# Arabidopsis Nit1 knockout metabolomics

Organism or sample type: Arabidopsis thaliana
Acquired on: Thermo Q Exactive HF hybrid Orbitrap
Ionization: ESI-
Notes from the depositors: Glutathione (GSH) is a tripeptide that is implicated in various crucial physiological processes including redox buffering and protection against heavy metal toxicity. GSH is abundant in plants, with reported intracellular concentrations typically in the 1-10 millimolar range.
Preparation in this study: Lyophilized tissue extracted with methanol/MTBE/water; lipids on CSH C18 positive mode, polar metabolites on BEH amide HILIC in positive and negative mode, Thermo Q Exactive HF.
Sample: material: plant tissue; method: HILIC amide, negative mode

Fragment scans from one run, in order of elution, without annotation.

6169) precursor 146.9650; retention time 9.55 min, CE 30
61.9870 100
71.0125 2
85.0281 13
87.0076 17
99.0079 3
129.0182 2

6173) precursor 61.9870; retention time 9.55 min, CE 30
61.9870 100

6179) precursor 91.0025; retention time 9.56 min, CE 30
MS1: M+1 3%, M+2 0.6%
53.7215 79
57.6096 100
60.0262 99

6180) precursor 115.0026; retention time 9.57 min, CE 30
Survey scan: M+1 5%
59.8950 4
71.0126 100
76.9376 5
115.0026 9

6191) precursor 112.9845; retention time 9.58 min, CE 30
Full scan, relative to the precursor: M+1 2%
60.0335 69
68.9945 71
85.0284 100
111.2637 75

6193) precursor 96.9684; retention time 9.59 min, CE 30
78.9578 100
96.9685 16

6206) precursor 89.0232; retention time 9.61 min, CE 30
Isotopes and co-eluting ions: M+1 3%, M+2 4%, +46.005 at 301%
60.9918 17
64.9424 16
89.0230 100

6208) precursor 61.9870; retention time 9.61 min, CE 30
61.9870 100

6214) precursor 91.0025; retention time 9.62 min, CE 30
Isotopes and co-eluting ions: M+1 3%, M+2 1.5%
69.3282 99
70.1909 96
70.4789 91
77.0300 100
78.0326 90
86.4031 99

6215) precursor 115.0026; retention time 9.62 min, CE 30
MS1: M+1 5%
60.3736 5
61.2341 4
62.1417 4
63.3613 4
71.0126 100
97.6383 4

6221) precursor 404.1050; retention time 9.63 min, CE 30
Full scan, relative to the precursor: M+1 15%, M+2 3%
61.9871 100

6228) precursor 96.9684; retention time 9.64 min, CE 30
78.9578 100
96.9685 15
